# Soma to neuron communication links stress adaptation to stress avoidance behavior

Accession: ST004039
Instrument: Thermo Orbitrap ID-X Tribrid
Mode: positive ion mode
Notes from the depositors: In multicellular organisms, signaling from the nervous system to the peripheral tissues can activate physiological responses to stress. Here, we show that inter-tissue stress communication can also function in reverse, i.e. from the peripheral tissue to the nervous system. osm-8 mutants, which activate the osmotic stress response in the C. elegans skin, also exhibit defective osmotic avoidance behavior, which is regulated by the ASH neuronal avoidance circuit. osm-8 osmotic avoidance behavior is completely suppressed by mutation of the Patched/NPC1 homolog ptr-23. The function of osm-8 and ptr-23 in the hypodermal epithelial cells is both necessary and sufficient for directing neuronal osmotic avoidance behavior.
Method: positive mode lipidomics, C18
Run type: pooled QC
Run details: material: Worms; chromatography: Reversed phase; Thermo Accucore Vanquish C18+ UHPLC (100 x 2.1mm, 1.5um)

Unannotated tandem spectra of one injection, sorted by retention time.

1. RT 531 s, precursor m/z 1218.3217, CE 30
184.0727;999|631.4700;620|146.9818;421|524.3200;319|525.3145;300|490.3302;252|645.4843;202

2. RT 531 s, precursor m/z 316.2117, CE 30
73.4146;999|148.9842;868|226.3803;852|146.6268;817

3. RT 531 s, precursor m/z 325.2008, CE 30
180.8296;999|108.7222;823|80.8005;813|242.3524;809|190.3287;789

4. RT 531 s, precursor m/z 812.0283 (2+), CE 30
184.0725;999|524.3142;393|490.3325;380|525.3190;174|186.0776;151|185.0764;150|830.5004;132|207.5094;131|1446.2321;131|491.3349;115|1192.9895;105

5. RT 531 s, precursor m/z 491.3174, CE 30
444.2173;999|208.8409;890|172.4279;868|55.7621;847|52.7908;844|118.7835;836

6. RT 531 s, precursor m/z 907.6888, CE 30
300.0150;999|524.3191;626|286.5143;496

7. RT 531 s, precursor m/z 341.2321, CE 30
101.1604;999|89.4583;797|100.3452;759|59.3833;722|71.0432;715

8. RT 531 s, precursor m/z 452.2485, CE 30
133.0859;999|84.6041;808|91.5291;808|58.3281;782|197.4004;775

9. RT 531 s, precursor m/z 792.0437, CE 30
184.0734;999|86.0963;26

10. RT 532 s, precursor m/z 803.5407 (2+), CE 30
184.0731;999|631.4678;167|814.5405;124|755.4673;116|524.3131;91|620.4747;79|632.4802;62|744.4677;44|815.5403;40|792.5610;34|756.4662;34|803.5397;29|609.4851;25|241.0966;22|157.4778;22|275.9741;21

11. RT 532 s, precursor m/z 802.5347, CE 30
184.0733;999|619.4702;704|146.9816;558|743.4683;323|86.0965;295|631.4711;274|127.1559;109|125.0005;89

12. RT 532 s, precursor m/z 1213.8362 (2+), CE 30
184.0737;999|524.3152;414|708.3837;384|335.4226;355

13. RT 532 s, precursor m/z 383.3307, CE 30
383.3303;999|79.2164;211|54.2513;210|55.0008;198|102.5887;188|53.7279;181

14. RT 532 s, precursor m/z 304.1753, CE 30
82.2311;999|73.1076;971|67.7235;944|132.0147;899|71.3135;894

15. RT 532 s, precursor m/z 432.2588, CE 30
55.0174;999|55.1360;932|176.4045;930|165.9725;846|81.3643;833|136.3769;811|93.2860;799

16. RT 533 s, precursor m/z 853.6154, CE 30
670.4879;999|184.0734;945|146.9824;565|482.3255;218|392.9872;175

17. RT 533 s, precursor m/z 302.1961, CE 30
62.9690;999|73.0967;953|164.9396;938|136.8251;933|138.0454;899

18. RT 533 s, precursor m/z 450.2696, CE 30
398.1910;999|229.3409;950|231.5740;908|85.3400;902|282.5433;892|90.6222;839|209.5173;830

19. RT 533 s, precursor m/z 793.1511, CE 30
184.0733;999|185.0765;45|86.0962;28

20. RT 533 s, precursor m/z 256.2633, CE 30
256.2630;999|51.8629;194|168.6192;192|189.3932;186|181.9656;181|54.8478;179|80.1920;175|121.0742;171|117.4275;169

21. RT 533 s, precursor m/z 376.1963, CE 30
97.0648;999|55.5877;993|141.6380;993|158.4184;903|113.2573;881|165.0066;876|180.4685;821|146.9400;812|54.1930;802|127.6019;741

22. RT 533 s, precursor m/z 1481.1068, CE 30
184.0732;999|792.5581;51

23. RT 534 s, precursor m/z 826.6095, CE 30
184.0730;999|100.9396;44|389.6470;42|126.9193;41|152.3929;40|141.5898;37

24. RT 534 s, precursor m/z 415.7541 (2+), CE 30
341.1785;999|490.3347;489|119.0854;399|393.4441;347|358.1692;333|611.9960;329|107.5171;313|107.9195;296

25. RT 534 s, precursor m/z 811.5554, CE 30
184.0728;999|490.3307;335|86.0965;308|524.3148;295|384.3167;144|635.3628;132

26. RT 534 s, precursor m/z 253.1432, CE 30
185.8151;999|197.9818;995|55.6326;961|65.7346;872|72.0522;863

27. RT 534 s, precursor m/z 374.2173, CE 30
66.6253;999|67.9831;799|62.0224;776|91.0276;769|55.6143;752

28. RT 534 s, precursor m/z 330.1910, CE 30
55.4697;999|73.8273;932|107.6413;917|214.1587;894|220.3776;894

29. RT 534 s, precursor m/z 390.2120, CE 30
149.0238;999|167.0356;303|59.4974;220|224.1030;203|106.2090;200|331.5833;195|67.5952;162

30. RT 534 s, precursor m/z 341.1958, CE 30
236.9026;999|54.5930;947

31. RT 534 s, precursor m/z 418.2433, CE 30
278.6101;999|52.3955;982|131.3043;902|65.9068;890|210.8483;848|312.6094;847|69.9583;821

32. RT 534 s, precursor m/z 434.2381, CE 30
86.5585;999|249.6434;968|88.1116;920|52.2036;906|195.5879;893|105.3698;844|113.9856;843|111.0211;830|71.7735;796

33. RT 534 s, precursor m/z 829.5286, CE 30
184.0732;999|146.9817;48|646.4882;39|124.9997;20

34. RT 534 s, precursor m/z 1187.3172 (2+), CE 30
184.0728;999|631.4728;196|1974.2987;150|1275.5287;146|1479.6625;145|760.9911;141|407.7545;135|635.1103;133|1378.0350;132|540.4410;127|354.4072;124

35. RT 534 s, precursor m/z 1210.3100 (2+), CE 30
631.4730;999|814.5366;847|755.4642;574|632.4728;265|815.5430;244|756.4592;192|1597.2501;163|584.5495;153|1409.0504;138|1864.2905;138|402.1960;130|494.3056;130|174.2249;129

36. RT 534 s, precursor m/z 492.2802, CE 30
215.7306;999|134.0244;948|101.4731;942|90.5045;937|130.7136;913|141.9713;838

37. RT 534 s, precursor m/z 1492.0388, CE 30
184.0730;999|1234.0271;134|661.7686;125|283.0772;118|215.0179;101|744.0964;100

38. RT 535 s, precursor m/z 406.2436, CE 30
80.1680;999|55.7980;966|50.4236;962|228.0500;962|62.1153;895|81.2683;831

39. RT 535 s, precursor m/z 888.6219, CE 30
184.0732;999|830.5580;74|348.2511;47|736.4096;46|203.7579;46

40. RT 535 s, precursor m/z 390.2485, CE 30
149.0229;999|312.7148;175|71.0851;165|341.4475;164|96.5363;162|185.4235;148|191.6148;141

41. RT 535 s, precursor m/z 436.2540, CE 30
149.0236;999|346.0794;777|321.1264;628|137.0309;596|348.2731;595|106.0897;576

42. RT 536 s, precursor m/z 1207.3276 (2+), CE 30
184.0734;999|524.3099;247|559.6462;239|683.5446;231|345.6207;228|177.6876;220|193.4875;206

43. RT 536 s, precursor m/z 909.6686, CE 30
184.0731;999|524.3165;206|300.0141;99|490.3318;92|301.0154;69|406.6678;50

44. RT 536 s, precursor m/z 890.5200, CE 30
184.0738;999|185.0764;261|890.5194;181|587.0580;170|478.5692;165|359.8685;160|212.7943;155|398.8665;151

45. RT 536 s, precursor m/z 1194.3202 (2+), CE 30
184.0732;999|1524.6970;303|1541.4818;299|167.8586;297|326.8097;285|2206.5381;275|420.3311;247

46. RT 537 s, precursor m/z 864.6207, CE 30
184.0731;999|275.4998;70|94.5515;64|510.3046;63|109.1560;61

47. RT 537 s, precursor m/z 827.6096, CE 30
184.0729;999|645.4857;542|146.9818;404|769.4810;145|623.5037;120|185.0762;75|119.0867;54

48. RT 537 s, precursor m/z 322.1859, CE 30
285.2246;999|163.4076;973|101.7864;967|102.4594;937

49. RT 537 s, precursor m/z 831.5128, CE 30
184.0733;999|185.0766;79|124.9997;28

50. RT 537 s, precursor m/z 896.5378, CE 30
631.4678;999|755.4672;520|814.5366;495|184.0737;319|146.9823;280|500.2528;275|761.3581;273|304.2446;260|272.1435;245|247.9911;238|285.9673;228

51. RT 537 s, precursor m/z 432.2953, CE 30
88.1119;999|367.8607;495|255.9180;437|65.0922;412
